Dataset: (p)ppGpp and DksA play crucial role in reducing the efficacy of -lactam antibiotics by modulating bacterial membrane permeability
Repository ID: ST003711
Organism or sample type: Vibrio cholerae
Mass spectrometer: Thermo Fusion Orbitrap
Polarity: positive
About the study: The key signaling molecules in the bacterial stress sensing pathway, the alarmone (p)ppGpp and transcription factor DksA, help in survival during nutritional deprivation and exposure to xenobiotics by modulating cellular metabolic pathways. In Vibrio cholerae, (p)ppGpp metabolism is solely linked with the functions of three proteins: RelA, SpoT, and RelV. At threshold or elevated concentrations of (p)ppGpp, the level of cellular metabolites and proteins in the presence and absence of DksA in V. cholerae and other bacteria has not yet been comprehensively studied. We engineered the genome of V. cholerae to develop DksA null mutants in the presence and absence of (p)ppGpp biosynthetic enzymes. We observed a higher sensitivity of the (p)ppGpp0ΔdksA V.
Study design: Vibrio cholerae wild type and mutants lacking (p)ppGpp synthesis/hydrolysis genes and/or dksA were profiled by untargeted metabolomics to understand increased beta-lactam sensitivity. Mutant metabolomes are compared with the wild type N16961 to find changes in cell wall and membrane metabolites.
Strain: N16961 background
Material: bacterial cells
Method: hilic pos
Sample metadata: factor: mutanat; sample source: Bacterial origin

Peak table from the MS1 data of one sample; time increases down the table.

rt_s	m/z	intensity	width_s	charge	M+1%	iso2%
299	380.767	9.6e3	9	-	-	-
299	366.790	9.4e3	14	-	-	-
299	674.372	8.9e3	19	-	-	-
299	308.832	8.4e3	16	-	-	-
299	513.902	7.9e3	18	-	-	-
299	116.053	7.7e3	108	-	-	-
299	605.806	6.2e3	14	-	-	-
299	270.876	5.6e3	46	-	-	-
299	292.858	5.5e3	9	-	-	-
301	232.902	1.9e4	14	-	-	-
301	306.834	1.8e4	9	-	-	-
301	290.860	1.5e4	18	-	-	-
301	276.155	1.5e4	12	-	-	-
301	268.878	1.5e4	9	-	-	-
301	337.314	7.3e3	154	-	-	-
301	252.904	7.2e3	53	-	-	-
301	509.873	7.2e3	34	-	-	-
301	601.811	6.6e3	14	-	-	-
301	130.086	5.0e3	11	-	-	-
303	314.208	3.2e4	11	1	17	-
303	243.183	1.9e4	7	-	-	-
303	252.189	1.1e4	268	-	-	-
303	436.125	1.1e4	11	-	-	-
303	300.138	1.0e4	21	-	-	-
303	382.195	7.2e3	9	-	-	-
303	636.416	6.1e3	23	-	-	-
303	695.712	5.2e3	12	-	-	-
303	115.075	5.1e3	35	-	-	-
303	136.105	4.8e3	20	-	-	-
303	685.203	4.8e3	27	-	-	-
303	251.205	4.7e3	37	-	-	-
305	584.933	4.5e4	7	1	36	-
305	340.746	3.5e4	7	-	-	-
305	574.911	3.4e4	9	-	-	-
305	570.917	3.1e4	7	-	-	-
305	398.169	2.7e4	12	1	19	-
305	626.944	2.6e4	16	-	-	-
305	166.123	2.2e4	7	-	-	-
305	588.928	2.2e4	12	-	-	-
305	566.922	2.2e4	12	1	53	-
305	468.582	1.8e4	37	-	-	-
305	550.911	1.5e4	11	-	-	-
305	564.928	1.3e4	12	-	-	-
305	116.891	1.1e4	57	-	-	-
305	796.785	9.1e3	20	-	-	-
305	694.374	7.6e3	20	-	-	-
305	98.919	6.8e3	59	-	-	-
305	330.202	6.5e3	32	-	-	-
305	530.535	6.2e3	45	-	-	-
305	840.640	6.2e3	18	-	-	-
305	800.779	5.7e3	14	-	-	-
307	396.647	1.9e4	37	-	-	-
307	374.229	1.4e4	14	-	-	-
307	297.181	1.4e4	25	-	-	-
307	315.192	1.4e4	25	-	-	-
307	452.608	1.2e4	25	-	-	-
307	618.444	1.1e4	28	-	-	-
307	338.148	9.7e3	14	-	-	-
307	775.855	9.3e3	18	-	-	-
307	380.673	8.6e3	28	-	-	-
307	676.403	8.5e3	21	-	-	-
307	304.743	8.5e3	53	-	-	-
307	482.559	7.5e3	48	-	-	-
307	798.782	7.5e3	20	-	-	-
307	331.198	7.3e3	27	-	-	-
307	456.603	7.2e3	39	-	-	-
307	817.714	7.2e3	21	-	-	-
307	692.377	7.1e3	32	-	-	-
307	845.596	5.3e3	16	-	-	-
308	302.196	6.1e4	7	-	-	-
308	300.192	5.8e4	35	1	18	-
308	112.051	4.2e4	12	-	-	-
308	175.002	3.2e4	7	-	-	-
308	167.118	3.1e4	9	-	-	-
308	314.064	2.8e4	7	-	-	-
308	291.070	2.3e4	9	-	-	-
308	327.141	2.2e4	7	-	-	-
308	470.579	1.8e4	52	-	-	-
308	410.623	1.8e4	52	-	-	-
308	733.996	1.8e4	11	-	-	-
308	735.993	1.5e4	14	-	-	-
308	731.999	1.5e4	9	-	-	-
308	142.134	1.5e4	7	-	-	-
308	754.926	1.4e4	16	-	-	-
308	100.112	1.3e4	14	-	-	-
308	756.922	1.2e4	16	-	-	-
308	472.577	1.2e4	25	-	-	-
308	773.858	1.1e4	9	-	-	-
308	752.929	1.1e4	18	-	-	-
308	546.509	9.7e3	52	-	-	-
308	801.740	8.9e3	20	-	-	-
308	794.788	8.6e3	20	-	-	-
308	172.636	8.5e3	50	-	-	-
308	822.670	6.7e3	18	-	-	-
308	376.678	6.5e3	27	-	-	-
308	750.932	6.4e3	12	-	-	-
308	824.667	5.6e3	7	-	-	-
308	450.611	4.9e3	30	-	-	-
308	302.746	4.9e3	52	-	-	-
310	115.087	4.1e4	7	-	-	-
